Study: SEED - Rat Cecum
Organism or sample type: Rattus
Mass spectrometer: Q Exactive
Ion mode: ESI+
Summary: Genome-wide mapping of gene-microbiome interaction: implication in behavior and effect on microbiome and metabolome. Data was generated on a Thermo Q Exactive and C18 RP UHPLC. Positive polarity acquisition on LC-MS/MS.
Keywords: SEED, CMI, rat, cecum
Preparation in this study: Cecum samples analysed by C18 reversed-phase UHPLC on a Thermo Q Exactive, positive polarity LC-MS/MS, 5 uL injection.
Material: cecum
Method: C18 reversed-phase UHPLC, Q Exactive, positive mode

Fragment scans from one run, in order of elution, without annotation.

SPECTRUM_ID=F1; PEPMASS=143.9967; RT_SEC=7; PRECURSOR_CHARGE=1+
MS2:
56.9652 142
68.9600 150
78.9974 250
83.9296 160
84.9377 208
84.9597 10000
97.0075 1356
102.0128 218
102.8623 138
102.9484 263
102.9702 1718
120.0235 3870
120.9807 244
121.9664 621
122.0191 3953
125.9640 180
141.9156 129

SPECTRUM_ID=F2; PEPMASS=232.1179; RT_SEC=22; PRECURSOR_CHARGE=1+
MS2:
70.0654 2396
72.0810 2852
84.0808 3459
86.0964 3652
90.0548 1708
97.0283 774
100.0757 2068
101.0597 2859
112.0752 1445
130.0861 1589
131.0580 922
150.0910 920
168.1018 5039
178.0863 789
186.1123 9814
196.0966 2878
214.1066 6680
232.1162 10000

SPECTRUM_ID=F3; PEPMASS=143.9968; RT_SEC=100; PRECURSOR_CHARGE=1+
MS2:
51.0363 117
56.9653 161
63.0088 157
71.9526 127
78.9972 234
84.9597 10000
97.0075 1243
102.0129 201
102.9482 249
102.9702 2036
104.0087 171
120.0234 4431
121.9660 810
122.0191 5215

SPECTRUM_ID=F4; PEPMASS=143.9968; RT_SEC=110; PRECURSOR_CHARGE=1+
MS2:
56.9653 172
60.9871 110
62.9294 105
78.9972 443
83.9298 164
84.9598 10000
86.0960 121
97.0076 1447
102.0127 421
102.9702 1842
104.0089 183
120.0235 4866
120.9651 168
120.9809 510
121.0276 130
121.9660 786
122.0192 5034
134.9327 111

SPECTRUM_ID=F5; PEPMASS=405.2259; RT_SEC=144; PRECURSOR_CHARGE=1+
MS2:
84.0802 674
146.8383 588
158.8156 667
387.2148 2673
405.2244 10000

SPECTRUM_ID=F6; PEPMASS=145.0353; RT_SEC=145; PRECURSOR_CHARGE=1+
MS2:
62.9294 233
84.9597 1437
97.0075 909
103.9553 157
104.0090 122
117.0694 134
118.0649 149
120.0234 109
121.9661 2214
122.0191 10000
128.0497 127
145.0358 102

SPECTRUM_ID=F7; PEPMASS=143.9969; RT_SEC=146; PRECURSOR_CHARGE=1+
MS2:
60.9579 177
62.9296 193
71.9523 169
78.9974 323
84.9597 10000
97.0075 2505
102.0133 768
102.9700 1965
103.9556 214
120.0234 6968
120.9812 591
121.9660 2030
122.0191 7173
142.0279 140

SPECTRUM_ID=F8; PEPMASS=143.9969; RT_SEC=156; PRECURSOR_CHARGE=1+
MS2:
60.9581 221
60.9869 294
62.9295 242
66.9515 127
72.0808 141
78.9972 803
84.9597 10000
97.0075 2104
102.0132 621
102.9481 181
102.9702 1266
120.0235 6123
120.9810 295
121.9662 2255
122.0192 6860

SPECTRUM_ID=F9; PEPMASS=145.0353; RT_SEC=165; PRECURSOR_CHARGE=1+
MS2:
60.9869 113
62.9294 527
75.0037 106
78.9973 217
84.9596 1191
97.0076 656
103.9557 201
104.0082 406
113.1011 112
117.0697 144
120.0234 156
121.9660 2389
122.0192 10000
145.0357 110

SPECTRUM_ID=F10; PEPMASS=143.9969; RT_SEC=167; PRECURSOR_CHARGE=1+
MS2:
60.9869 199
62.9293 170
71.0654 150
78.9969 343
82.9452 134
84.9597 10000
97.0075 1978
98.0603 177
98.9257 156
102.0131 668
102.9703 1373
103.9557 158
120.0235 6597
120.9807 262
121.0269 154
121.9660 1984
122.0192 7769

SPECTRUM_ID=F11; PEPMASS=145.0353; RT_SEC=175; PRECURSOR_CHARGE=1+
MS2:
62.9292 639
78.9972 135
84.9598 920
86.0964 124
97.0076 842
102.9702 217
103.9555 122
104.0089 162
105.0700 165
117.0696 159
120.0233 144
121.9660 2632
122.0192 10000
123.0222 111

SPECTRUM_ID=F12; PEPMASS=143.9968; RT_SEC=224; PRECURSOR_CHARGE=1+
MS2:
56.9650 178
60.9580 365
62.9294 787
64.0028 163
68.0560 170
78.9972 815
84.9597 9473
97.0075 2448
102.0128 454
102.9702 1200
103.0534 233
103.9553 814
117.0693 244
120.0235 6919
121.9660 4951
122.0192 10000
122.1540 228
134.0119 282

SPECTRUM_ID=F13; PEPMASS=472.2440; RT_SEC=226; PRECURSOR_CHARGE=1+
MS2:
124.0755 280
168.0653 431
180.1017 10000
181.1043 545
198.0999 266
211.0700 257
214.8684 262
275.8010 291
303.1697 2228
347.1595 2336

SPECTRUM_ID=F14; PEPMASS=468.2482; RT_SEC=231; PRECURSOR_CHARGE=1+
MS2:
116.1144 505
164.0708 612
181.0125 542
259.1669 567
285.1591 2324
343.1667 2859
344.1723 10000
351.2394 522
358.8026 589
434.8491 526
468.2473 2759

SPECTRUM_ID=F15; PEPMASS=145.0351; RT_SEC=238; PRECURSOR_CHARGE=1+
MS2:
60.9868 124
62.9294 663
78.9971 160
84.9597 865
86.0775 104
96.9198 102
97.0076 701
103.9556 429
104.0085 192
105.0697 188
117.0699 202
120.0231 101
121.9660 3643
122.0191 10000
145.0349 146

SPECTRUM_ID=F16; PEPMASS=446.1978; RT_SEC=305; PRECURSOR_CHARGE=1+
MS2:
50.9765 503
75.0264 10000
92.0529 1638
159.1167 1243
213.1637 839
322.6696 701
337.2531 1450
423.1808 1426
428.2968 1642

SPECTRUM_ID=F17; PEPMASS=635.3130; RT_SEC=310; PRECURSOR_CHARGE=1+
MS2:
81.9158 459
206.0471 505
224.0601 1014
242.0699 616
331.1363 2167
349.1436 10000
350.1466 712
367.1538 2251

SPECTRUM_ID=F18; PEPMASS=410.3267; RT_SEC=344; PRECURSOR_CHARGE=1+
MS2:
72.9545 4419
135.1158 4514
277.6918 5171
293.1226 6479
303.0792 5337
357.2792 10000
410.3216 7100

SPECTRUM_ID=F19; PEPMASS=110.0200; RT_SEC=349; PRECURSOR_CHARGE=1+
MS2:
67.0546 676
69.0450 188
72.9373 291
77.9988 1317
81.0700 223
86.0064 319
87.0041 10000
88.0043 228
90.9477 264
96.0093 988
97.0099 113

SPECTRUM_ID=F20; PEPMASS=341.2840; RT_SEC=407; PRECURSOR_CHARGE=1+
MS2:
57.0705 1541
71.0858 797
81.0701 2203
95.0855 2488
109.1010 1716
121.1010 1469
135.1166 1992
149.1325 1528
159.1172 1401
161.1320 1603
187.1478 658
199.1485 846
213.1638 1448
227.1797 735
241.1942 779
301.1397 1870
323.2732 9414
341.2816 10000

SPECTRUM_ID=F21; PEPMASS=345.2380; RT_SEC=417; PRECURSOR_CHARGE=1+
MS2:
60.0450 1015
71.0151 637
71.1033 552
130.0746 640
154.1609 692
202.0116 612
204.7909 696
266.2849 1208
326.3059 781
327.3066 953
345.2375 10000

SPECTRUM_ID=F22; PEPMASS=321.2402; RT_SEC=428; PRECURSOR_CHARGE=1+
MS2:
80.9482 1244
159.1772 683
198.9765 1024
321.2388 10000

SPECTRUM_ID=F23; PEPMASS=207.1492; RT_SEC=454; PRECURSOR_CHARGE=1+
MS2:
83.9641 299
84.9598 4297
88.1021 347
108.0810 387
115.9641 10000
125.9861 760
133.9744 3027
143.9968 635
148.1118 1691
156.9903 522
165.1136 440
181.1926 342
184.0017 513
189.1385 417
200.7967 348
207.1493 7456

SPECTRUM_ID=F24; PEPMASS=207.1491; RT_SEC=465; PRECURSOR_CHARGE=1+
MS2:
76.9400 311
84.9597 2781
115.9640 10000
122.0952 333
125.9862 352
133.9747 2225
143.9968 622
146.8312 271
148.0863 401
148.1118 1617
149.0602 581
162.1277 462
165.1138 358
165.9908 460
184.0014 1283
189.1245 316
196.0542 278
207.1492 6460

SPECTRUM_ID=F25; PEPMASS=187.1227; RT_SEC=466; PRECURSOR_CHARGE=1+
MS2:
83.0854 168
88.0212 508
91.0604 107
122.9640 519
145.9795 141
187.1226 10000

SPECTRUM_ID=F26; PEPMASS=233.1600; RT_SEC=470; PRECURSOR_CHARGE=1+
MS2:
125.8315 1324
148.1121 7776
162.1278 2890
174.1282 10000

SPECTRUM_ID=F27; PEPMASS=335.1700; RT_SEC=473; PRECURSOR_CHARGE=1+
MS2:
72.9370 694
257.9162 729
333.1507 3335
335.1668 10000

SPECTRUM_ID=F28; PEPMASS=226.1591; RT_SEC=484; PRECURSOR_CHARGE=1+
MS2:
90.9766 2776
119.9265 409
226.1586 10000

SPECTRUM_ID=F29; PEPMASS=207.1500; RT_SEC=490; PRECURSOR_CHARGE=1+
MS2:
80.9482 205
84.9597 1041
106.0650 283
108.0806 250
115.9640 10000
122.0964 296
133.9745 2300
143.9964 252
148.0869 296
148.1119 2094
149.0592 200
149.0704 209
149.1160 187
162.1275 359
165.1132 345
165.9915 336
184.0014 934
207.1492 7163

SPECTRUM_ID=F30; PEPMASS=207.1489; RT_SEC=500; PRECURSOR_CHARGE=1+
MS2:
63.0335 185
80.9480 264
93.0693 193
94.0656 202
106.0652 301
115.9639 10000
116.9718 415
122.0962 293
133.9744 2959
148.1117 2063
149.0600 392
162.1278 342
163.1311 356
165.1128 829
165.9902 263
166.0972 415
184.0015 1094
207.1491 8433

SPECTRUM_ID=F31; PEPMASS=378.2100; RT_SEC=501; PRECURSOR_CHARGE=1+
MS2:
72.9373 438
333.1501 1333
335.1656 5215
337.1821 10000
338.1851 1229
342.1019 313
353.1777 522
355.1921 5879
356.1954 593

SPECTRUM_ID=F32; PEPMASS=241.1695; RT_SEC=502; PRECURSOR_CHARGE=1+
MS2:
230.1143 327
241.1696 10000

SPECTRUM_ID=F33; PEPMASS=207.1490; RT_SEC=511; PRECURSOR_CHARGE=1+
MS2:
84.9595 300
108.0806 428
115.9640 10000
116.9620 234
122.0963 437
133.9746 1775
148.0853 220
148.1119 2048
149.0591 313
150.1271 249
156.9907 231
162.1276 437
165.1133 335
165.9907 419
169.1573 178
184.0007 1278
190.0973 279
207.1489 7495

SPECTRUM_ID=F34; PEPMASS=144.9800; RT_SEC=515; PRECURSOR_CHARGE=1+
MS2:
62.9294 2152
103.9555 1361
120.9650 287
121.9660 10000
144.9822 371

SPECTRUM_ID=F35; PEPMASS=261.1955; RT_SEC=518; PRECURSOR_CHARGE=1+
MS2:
202.1585 2089
261.1955 10000

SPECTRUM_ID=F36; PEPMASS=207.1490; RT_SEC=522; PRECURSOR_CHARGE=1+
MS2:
106.0652 252
108.0806 322
115.9640 10000
116.9713 208
120.0802 178
122.0959 217
133.9746 3147
148.0869 253
148.1119 2365
150.1278 206
156.0410 182
156.9905 190
162.1274 287
163.1310 172
165.1133 395
165.9904 944
184.0012 1334
207.1489 9790

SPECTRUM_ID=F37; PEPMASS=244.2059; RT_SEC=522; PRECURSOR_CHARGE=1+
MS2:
55.8991 478
148.1505 680
170.8664 574
184.8895 920
244.2076 10000

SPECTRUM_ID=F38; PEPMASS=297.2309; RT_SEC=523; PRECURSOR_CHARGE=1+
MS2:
154.1627 775
176.1466 694
232.9021 702
233.8982 1372
297.2324 10000

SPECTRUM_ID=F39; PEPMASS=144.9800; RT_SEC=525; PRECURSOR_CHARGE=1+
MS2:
60.0448 169
62.9294 1909
103.9555 1359
120.9648 186
121.9660 10000
144.9818 419

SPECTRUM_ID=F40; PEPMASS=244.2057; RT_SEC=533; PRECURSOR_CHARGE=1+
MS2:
104.9550 473
201.1380 538
210.7583 526
227.1558 599
244.2076 10000

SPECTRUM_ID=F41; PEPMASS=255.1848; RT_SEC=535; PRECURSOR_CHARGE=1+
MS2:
69.0701 222
84.9154 222
137.1335 295
255.1854 10000

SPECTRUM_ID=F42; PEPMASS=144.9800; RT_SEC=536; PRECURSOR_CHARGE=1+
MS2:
60.0448 168
62.9294 2103
103.9555 1298
120.9651 274
121.9660 10000
144.9821 406

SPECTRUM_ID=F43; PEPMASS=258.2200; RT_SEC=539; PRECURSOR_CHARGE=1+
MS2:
77.0678 1054
199.1240 1235
258.2220 10000

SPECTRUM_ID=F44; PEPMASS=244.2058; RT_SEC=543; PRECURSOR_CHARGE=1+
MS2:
81.0807 553
112.8840 605
126.0597 690
182.9853 572
244.2085 10000

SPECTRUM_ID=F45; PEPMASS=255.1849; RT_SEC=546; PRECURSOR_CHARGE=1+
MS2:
254.1666 507
254.1903 2097
254.2478 289
254.2816 257
255.1853 10000

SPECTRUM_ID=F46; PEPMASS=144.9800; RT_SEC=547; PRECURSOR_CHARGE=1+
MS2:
60.0449 148
62.9294 1990
103.9555 1318
120.9645 341
121.9660 10000
144.9819 411

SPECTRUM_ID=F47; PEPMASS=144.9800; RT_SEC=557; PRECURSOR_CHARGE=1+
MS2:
62.9294 2002
103.9555 1486
120.9649 291
121.9661 10000
144.9820 324

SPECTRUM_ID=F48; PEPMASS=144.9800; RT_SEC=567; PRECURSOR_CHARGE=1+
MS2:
62.9294 1827
103.9555 1338
120.9652 359
121.9660 10000
144.9828 332

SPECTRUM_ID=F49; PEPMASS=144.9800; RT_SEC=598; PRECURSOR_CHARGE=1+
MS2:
62.9294 2081
81.9784 107
103.9554 1144
121.9660 10000
144.9819 545

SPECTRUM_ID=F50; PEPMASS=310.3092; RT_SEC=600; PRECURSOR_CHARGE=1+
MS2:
71.0944 404
142.9549 694
160.9649 601
175.1993 388
178.8148 438
245.9841 602
246.9767 4744
264.9877 721
310.3082 10000

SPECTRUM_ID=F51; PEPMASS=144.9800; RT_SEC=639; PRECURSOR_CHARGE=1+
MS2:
53.9513 134
62.9294 1729
72.8749 125
103.9554 1389
121.9661 10000
144.9821 206

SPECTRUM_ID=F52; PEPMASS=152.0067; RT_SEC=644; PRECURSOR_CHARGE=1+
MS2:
53.9062 2085
88.0044 10000
97.0095 4602
115.9638 2413
134.1542 2529
139.0853 2277

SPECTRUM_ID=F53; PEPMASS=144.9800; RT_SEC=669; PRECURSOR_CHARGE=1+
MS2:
61.8977 176
62.9294 2203
103.9558 1057
121.9661 10000
123.8341 172
144.9823 388

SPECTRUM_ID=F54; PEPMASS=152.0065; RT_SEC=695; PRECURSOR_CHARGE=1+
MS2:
57.9559 974
62.8889 1148
88.0043 10000
89.0019 1439
97.0097 5454

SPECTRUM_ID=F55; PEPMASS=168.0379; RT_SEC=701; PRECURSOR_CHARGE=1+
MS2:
84.9458 981
102.9562 1033
117.9594 1555
118.9681 727
125.0824 1063
125.9720 1061
126.0661 4414
143.9809 637
150.0660 10000
